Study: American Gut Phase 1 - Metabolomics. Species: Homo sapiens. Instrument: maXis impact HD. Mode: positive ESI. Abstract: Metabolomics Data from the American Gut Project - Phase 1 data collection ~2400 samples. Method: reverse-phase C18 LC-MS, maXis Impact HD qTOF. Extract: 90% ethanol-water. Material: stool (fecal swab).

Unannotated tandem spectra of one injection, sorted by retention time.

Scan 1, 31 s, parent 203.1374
big peaks [20-100%]: 86.0940, 193.0369, 203.1351
mid-size peaks [5-20%]: 84.0418, 85.0251, 116.0092, 129.0631, 157.0101, 175.0230, 184.1355, 194.0351
small peaks [0-5%]: 178.9909, 180.9796

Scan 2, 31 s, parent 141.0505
big peaks [20-100%]: 141.0510
mid-size peaks [5-20%]: 79.0152, 81.9370, 95.0824, 97.9659, 100.0247, 113.9627, 114.0876, 114.9799, 115.9779, 116.9626, 119.8413, 131.9830

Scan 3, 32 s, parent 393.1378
big peaks [20-100%]: 157.0144, 175.0266, 193.0398, 257.0712, 275.0783, 293.0866
mid-size peaks [5-20%]: 276.0825, 377.1890
small peaks [0-5%]: 192.9989, 201.0352

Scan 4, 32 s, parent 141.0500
big peaks [20-100%]: 141.0485
mid-size peaks [5-20%]: 96.0745, 97.9648, 99.0420, 113.9600, 113.9790, 126.9389, 128.9483, 129.0450, 130.9869
small peaks [0-5%]: 114.0683, 114.9776

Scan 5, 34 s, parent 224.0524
big peaks [20-100%]: 162.0514
mid-size peaks [5-20%]: 88.0734, 108.0424, 124.1175, 131.0549, 139.0799, 143.1147, 144.0499, 161.9976, 163.0564, 164.0313, 178.1076, 179.0179, 201.0183, 204.1362, 206.0388, 208.0279
small peaks [0-5%]: 91.0502, 97.9651

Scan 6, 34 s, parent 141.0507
big peaks [20-100%]: 141.0493
mid-size peaks [5-20%]: 96.9710, 97.9902, 113.9609, 117.0290, 123.0546, 126.9662, 127.0472
small peaks [0-5%]: 97.9651

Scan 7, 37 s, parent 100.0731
big peaks [20-100%]: 100.0734
mid-size peaks [5-20%]: 83.0484

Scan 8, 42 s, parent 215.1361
big peaks [20-100%]: 116.0685, 215.1377
mid-size peaks [5-20%]: 98.9504, 114.9140, 118.0846, 149.9367, 169.0190, 170.9984, 171.1439, 183.0148, 190.9847, 195.9645

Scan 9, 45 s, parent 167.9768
big peaks [20-100%]: 84.9565, 121.0820
mid-size peaks [5-20%]: 78.0384, 102.9665, 103.0516, 120.0793, 126.9702, 132.0535, 145.0027
small peaks [0-5%]: 114.8587, 144.9605, 151.0762

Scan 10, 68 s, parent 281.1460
big peaks [20-100%]: 136.0749
mid-size peaks [5-20%]: 111.1154, 119.0458, 121.0631, 137.0771, 159.0925, 189.9632, 192.9507, 230.9200, 245.1243, 246.1822, 246.9608, 253.9553, 256.9445, 264.1266, 279.1187

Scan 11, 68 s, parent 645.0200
big peaks [20-100%]: 133.0682, 134.9960, 183.0521, 285.8407, 347.6827, 379.0229, 394.4362, 471.6945, 478.9000, 564.8214, 565.9020, 617.1193

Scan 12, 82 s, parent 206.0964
big peaks [20-100%]: 146.0572, 188.0685
mid-size peaks [5-20%]: 130.0630, 132.0788, 142.0649, 144.0855, 159.0891, 170.0611, 189.0719
small peaks [0-5%]: 115.0510

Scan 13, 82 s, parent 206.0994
big peaks [20-100%]: 146.0578, 188.0677
mid-size peaks [5-20%]: 118.0626, 132.0784, 144.0812, 189.0709
small peaks [0-5%]: 158.9690

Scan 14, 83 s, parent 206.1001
big peaks [20-100%]: 146.0583, 188.0685
mid-size peaks [5-20%]: 118.0625, 132.0733, 144.0779, 147.0591, 159.0906, 189.0728
small peaks [0-5%]: 160.0610, 206.0970

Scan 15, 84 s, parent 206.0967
big peaks [20-100%]: 188.0681
mid-size peaks [5-20%]: 118.0652, 143.0695, 144.0791, 146.0569, 189.0712

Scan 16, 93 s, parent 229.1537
big peaks [20-100%]: 86.0924, 116.0691, 229.1521
mid-size peaks [5-20%]: 84.0780, 128.9468, 140.9838, 162.9998, 183.1076, 184.1221, 185.1604, 186.9507, 204.9653, 206.8925, 218.0856, 227.0289, 227.1146
small peaks [0-5%]: 132.0989

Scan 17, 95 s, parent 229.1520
big peaks [20-100%]: 86.0954, 116.0670, 229.1537
mid-size peaks [5-20%]: 118.9408, 142.9645, 147.9306, 149.0568, 163.9200, 181.9504, 186.9588, 197.0321, 213.0011
small peaks [0-5%]: 190.0883

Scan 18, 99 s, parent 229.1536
big peaks [20-100%]: 86.0945, 116.0675, 117.0727, 229.1507
mid-size peaks [5-20%]: 112.0443, 117.9313, 128.9481, 146.9971, 149.0537, 163.9431, 170.0575, 174.0367, 179.9192, 181.9499, 186.9536, 198.0217, 204.9188, 210.9208, 214.0396

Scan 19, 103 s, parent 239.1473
big peaks [20-100%]: 89.0561, 133.0831, 177.1093, 239.1459
mid-size peaks [5-20%]: 95.0812, 107.0665, 134.0850, 151.0915, 156.9708, 183.9326, 184.0951, 195.8688
small peaks [0-5%]: 193.1269, 195.1192, 213.9593, 220.0942

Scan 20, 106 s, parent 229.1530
big peaks [20-100%]: 86.0938, 116.0683, 229.1523
mid-size peaks [5-20%]: 85.0386, 130.9996, 145.9236, 155.9715, 164.9659, 170.0878, 186.9506, 190.9353, 204.9685, 208.0300, 225.0301
small peaks [0-5%]: 128.9492, 163.9400, 185.1572, 210.2512

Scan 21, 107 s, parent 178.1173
big peaks [20-100%]: 178.1199
mid-size peaks [5-20%]: 82.9772, 84.9576, 86.9548, 114.9674, 119.0492, 120.0489, 133.0842, 140.0533, 150.1096, 161.0493, 170.9813, 175.1228

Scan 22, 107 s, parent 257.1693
big peaks [20-100%]: 133.0829, 239.1462
mid-size peaks [5-20%]: 89.0562, 151.0963, 177.1144, 240.1479

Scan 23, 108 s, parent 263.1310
big peaks [20-100%]: 261.1274
mid-size peaks [5-20%]: 86.0949, 216.1498, 221.1318
small peaks [0-5%]: 154.0479, 187.0694, 198.9190

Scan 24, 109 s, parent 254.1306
big peaks [20-100%]: 89.0569, 103.0366, 133.0822, 207.1165, 239.1482
mid-size peaks [5-20%]: 87.0398, 121.0852, 129.0492, 139.0082, 147.0662, 151.0992, 177.1096, 195.0164, 211.1296, 241.0058, 242.9424
small peaks [0-5%]: 135.9014, 165.0591

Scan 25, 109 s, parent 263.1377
big peaks [20-100%]: 261.1283, 263.1345
mid-size peaks [5-20%]: 159.9635, 245.0911, 259.1448, 261.0952
small peaks [0-5%]: 155.0705, 177.9505, 203.9719, 245.1209, 259.9398, 260.7930

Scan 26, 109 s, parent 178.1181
big peaks [20-100%]: 178.1205
mid-size peaks [5-20%]: 98.9891, 104.9466, 119.0425, 126.0440, 134.9546, 150.0068, 164.0150
small peaks [0-5%]: 118.9325

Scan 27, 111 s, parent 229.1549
big peaks [20-100%]: 86.0939, 116.0688, 229.1523
mid-size peaks [5-20%]: 81.0679, 83.0828, 118.9423, 129.0936, 135.0007, 136.8680, 149.0108, 155.0780, 163.9328, 186.9590, 187.9752, 204.9493, 213.0997
small peaks [0-5%]: 117.9329, 181.9447, 205.0840

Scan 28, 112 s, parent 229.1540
big peaks [20-100%]: 86.0950, 116.0681, 229.1521
mid-size peaks [5-20%]: 115.9746, 118.9655, 189.0547, 192.9498, 202.9586, 204.9695, 205.9585, 210.9859
small peaks [0-5%]: 108.0540, 163.9428, 165.1773, 182.9692, 205.0520

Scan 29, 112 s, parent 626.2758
big peaks [20-100%]: 623.0331, 624.0358
mid-size peaks [5-20%]: 225.9283, 230.9300, 245.9402, 291.9311, 478.9988, 541.0040, 542.0016, 622.9665
small peaks [0-5%]: 456.9961, 476.9781, 622.0541, 626.2821

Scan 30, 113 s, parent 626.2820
big peaks [20-100%]: 623.0330, 624.0283
mid-size peaks [5-20%]: 245.9383, 269.9373, 285.9508, 413.8999, 480.2260, 540.9974, 622.0240
small peaks [0-5%]: 311.9541, 333.1317, 414.9832, 415.9771, 475.9846, 524.2393, 540.0063, 559.0137, 626.2730

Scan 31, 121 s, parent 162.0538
big peaks [20-100%]: 162.0509
mid-size peaks [5-20%]: 84.9572, 102.0495, 143.0504, 144.0413, 156.9725

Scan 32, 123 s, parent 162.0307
big peaks [20-100%]: 84.9548, 96.8970, 101.0963, 105.0322, 115.0482, 118.9719, 119.9437, 134.0502, 136.9524, 138.0428, 145.0443, 153.0303

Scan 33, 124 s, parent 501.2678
big peaks [20-100%]: 203.1004, 228.1305, 501.2713
mid-size peaks [5-20%]: 82.0512, 86.0929, 120.0796, 143.1146, 150.0067, 152.0001, 204.1076, 271.1726, 299.1299, 299.1707, 340.2089, 350.9649, 404.9243, 426.1977, 438.0031, 453.8703, 459.0413, 465.0944, 475.9969

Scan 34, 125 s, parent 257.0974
big peaks [20-100%]: 257.0961
mid-size peaks [5-20%]: 85.0240, 118.9185, 129.0975, 155.1144, 174.0961, 209.0851, 217.0386, 225.0515, 239.1440

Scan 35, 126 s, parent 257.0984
big peaks [20-100%]: 257.0966
mid-size peaks [5-20%]: 89.0544, 161.0392, 173.1264, 175.0116, 197.1025, 235.0424, 239.1505, 253.0585
small peaks [0-5%]: 124.0356, 131.0482, 132.9519, 143.1111, 189.0414, 204.0232, 204.0732, 211.9638, 214.9974, 235.9450, 237.0678, 243.0807, 252.1102

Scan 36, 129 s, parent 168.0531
big peaks [20-100%]: 84.9576, 168.0513
mid-size peaks [5-20%]: 125.9834, 130.0641, 135.0454, 139.0441, 148.0525, 151.0938
small peaks [0-5%]: 89.0568

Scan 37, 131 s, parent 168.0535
big peaks [20-100%]: 168.0534
mid-size peaks [5-20%]: 84.9581, 139.0503, 148.0577, 154.9609, 155.0404, 162.0086
small peaks [0-5%]: 79.0510, 85.9437, 102.9677, 119.0039, 126.0432, 126.9759, 131.9461, 133.0901, 134.9730, 143.9376, 143.9955, 151.0977, 158.9780, 165.9955

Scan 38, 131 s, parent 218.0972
big peaks [20-100%]: 97.0681, 102.9712, 113.0347, 122.0411, 143.0289, 161.0644, 165.0033, 170.0675, 187.1207, 189.0387, 189.0756, 195.0611, 207.0518
mid-size peaks [5-20%]: 84.9557, 87.0753, 137.0933, 149.0130, 153.0134, 153.0943, 161.0437, 178.9911, 215.0711

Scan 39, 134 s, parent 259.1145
big peaks [20-100%]: 84.9562, 235.0459, 253.0620, 259.1113
mid-size peaks [5-20%]: 86.0924, 115.0333, 130.1001, 149.1058, 157.0178, 164.1011, 166.0576, 170.9021, 172.0340, 189.0525, 195.0539, 203.9240, 207.0196, 215.1334, 216.0558, 221.0374, 225.0656, 234.9966

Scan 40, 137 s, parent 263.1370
big peaks [20-100%]: 116.0691, 120.0791, 263.1351
mid-size peaks [5-20%]: 90.9697, 117.0722, 121.0839, 134.0891, 144.0633, 158.0577, 158.9912, 166.0603, 183.0789, 195.0552, 213.0181, 216.9309, 221.0722, 240.9019, 242.9902, 252.0771, 256.9445, 258.9697, 261.1276

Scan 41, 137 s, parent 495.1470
big peaks [20-100%]: 495.1474
mid-size peaks [5-20%]: 100.9961, 130.0637, 133.0859, 143.0019, 192.0389, 228.0299, 246.8909, 248.9587, 276.1013, 287.0417, 295.0568, 304.7854, 336.1718, 373.2235, 395.2127, 398.1026, 401.7094, 414.2081, 451.1661, 459.1455, 465.7001

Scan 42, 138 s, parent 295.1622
big peaks [20-100%]: 136.0740, 295.1629
mid-size peaks [5-20%]: 76.9280, 119.0500, 128.0510, 132.1066, 132.9773, 133.1006, 137.0781, 166.0833, 183.0418, 186.0046, 208.0669, 238.0930, 257.0734, 260.1091, 265.0541, 276.1077, 276.9976, 287.1899
small peaks [0-5%]: 182.0757, 277.1313

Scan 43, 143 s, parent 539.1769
big peaks [20-100%]: 539.1743
mid-size peaks [5-20%]: 175.0914, 223.1183, 233.0152, 234.1590, 315.0708, 371.0629, 376.9859, 390.1575, 392.1909, 406.8910, 408.0182, 410.1024, 412.8836, 415.2549, 419.2270, 427.4055, 447.2532, 448.0735, 479.1867, 499.3651, 537.2626

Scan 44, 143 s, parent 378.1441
big peaks [20-100%]: 86.0972, 137.0451, 161.0881, 175.9070, 207.0459, 235.0571, 240.0899, 247.0448, 273.0851, 319.1340, 323.0450, 359.1517, 365.4323, 378.1496
mid-size peaks [5-20%]: 153.0627, 218.8630, 242.9969, 247.0816, 321.1439, 336.9942, 355.9119, 359.2166

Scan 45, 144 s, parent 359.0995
big peaks [20-100%]: 103.0362, 341.1805
mid-size peaks [5-20%]: 87.0422, 89.0557, 118.0855, 133.0844, 147.0706, 191.0861, 211.9292, 217.0378, 221.0420, 229.1579, 231.1409, 231.1880, 235.1169, 260.0952, 266.1573, 295.1710, 318.8693, 342.1810, 343.1804, 359.1007

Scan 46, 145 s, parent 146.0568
big peaks [20-100%]: 146.0567
mid-size peaks [5-20%]: 104.0046, 110.8706, 117.0660, 118.9952, 122.0165, 128.0482, 137.0365, 137.0596

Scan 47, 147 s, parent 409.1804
big peaks [20-100%]: 407.1876, 409.1858

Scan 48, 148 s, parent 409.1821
big peaks [20-100%]: 407.1863, 409.1824
small peaks [0-5%]: 275.1052, 349.1798

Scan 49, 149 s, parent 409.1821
big peaks [20-100%]: 407.1868, 409.1831
mid-size peaks [5-20%]: 349.1799

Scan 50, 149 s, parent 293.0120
big peaks [20-100%]: 293.0089
mid-size peaks [5-20%]: 86.0938, 112.9859, 114.0825, 115.0559, 117.0615, 140.0127, 160.9848, 186.0401, 188.0998, 202.1104, 217.9727, 238.0369, 251.0830, 255.8238, 256.0586, 258.0352, 268.9473, 269.0331, 275.0898, 286.1388, 291.0508

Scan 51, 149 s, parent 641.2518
big peaks [20-100%]: 89.0569, 371.2261
mid-size peaks [5-20%]: 133.0844, 156.0079, 177.1084, 271.0304, 372.2298

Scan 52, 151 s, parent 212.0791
big peaks [20-100%]: 212.0774
mid-size peaks [5-20%]: 81.0689, 89.0588, 119.0830, 121.0238, 132.9791, 139.0509, 147.0357, 150.9864, 151.0199, 151.1092, 161.0659, 165.0398, 167.0426, 170.0875, 176.1153, 177.0258, 193.0863, 193.1210, 195.0338, 209.0192
small peaks [0-5%]: 201.0488

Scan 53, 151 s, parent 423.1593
big peaks [20-100%]: 261.1515, 273.9509, 289.9347, 305.1677, 321.1196, 363.1090, 363.1570, 421.1640
mid-size peaks [5-20%]: 87.0398, 123.0237, 133.9700, 163.0232, 177.1072, 192.0775, 207.0528, 230.0939, 246.9199, 266.0066, 300.0939, 325.9974, 371.0182, 376.9330

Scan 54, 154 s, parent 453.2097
big peaks [20-100%]: 451.2125, 453.2080
mid-size peaks [5-20%]: 363.1604

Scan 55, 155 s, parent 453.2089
big peaks [20-100%]: 451.2125, 453.2088

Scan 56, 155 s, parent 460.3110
big peaks [20-100%]: 133.0845, 415.2535, 460.3106
mid-size peaks [5-20%]: 152.0735, 177.1076, 221.1513, 285.9643, 416.2547, 417.2558, 438.5016
small peaks [0-5%]: 93.0670, 198.0638, 205.0441, 217.0679, 257.0606, 281.0647, 292.8845, 321.0341, 332.9806, 392.8316, 422.0116, 444.2062

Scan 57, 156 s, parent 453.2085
big peaks [20-100%]: 451.2130, 453.2092
mid-size peaks [5-20%]: 393.2077

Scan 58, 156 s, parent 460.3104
big peaks [20-100%]: 415.2561, 460.3080
mid-size peaks [5-20%]: 89.0563, 103.0353, 177.1111, 193.0965, 203.1310, 216.0900, 414.1195, 416.2522
small peaks [0-5%]: 177.0889, 193.0618, 258.9340, 306.9921, 326.1123, 364.0164, 366.9781, 371.2227, 397.2072, 415.1953, 441.2324, 458.2795

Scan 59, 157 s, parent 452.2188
big peaks [20-100%]: 393.2105, 452.2170
mid-size peaks [5-20%]: 394.2113

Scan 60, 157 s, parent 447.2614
big peaks [20-100%]: 89.0574, 103.0367, 133.0831, 429.2309
mid-size peaks [5-20%]: 87.0408, 147.0602, 177.1093, 191.0899, 235.1162, 383.2264, 393.2027, 430.2365, 431.2400, 447.2636
small peaks [0-5%]: 134.0873, 207.1190, 279.1395, 411.2237

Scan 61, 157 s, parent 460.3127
big peaks [20-100%]: 90.0603, 415.2537, 416.2550, 460.3141
mid-size peaks [5-20%]: 133.0835, 136.0733, 147.0597, 152.1025, 152.9700, 176.0658, 177.1104, 195.0632, 215.1376, 224.0284, 241.0415, 242.0171, 271.1589, 300.0469, 318.1248, 390.0787, 426.1954, 458.2581

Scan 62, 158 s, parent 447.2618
big peaks [20-100%]: 103.0362, 429.2322
mid-size peaks [5-20%]: 89.0573, 133.0834, 147.0623, 177.1111, 191.0906, 235.1167, 383.2226, 430.2375, 431.2390, 447.2640
small peaks [0-5%]: 87.0423, 323.1712, 385.2089, 411.2214

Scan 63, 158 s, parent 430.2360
big peaks [20-100%]: 89.0567, 133.0842, 415.2529
mid-size peaks [5-20%]: 103.0365, 177.1087, 221.1329, 327.2003, 416.2565
small peaks [0-5%]: 371.2243
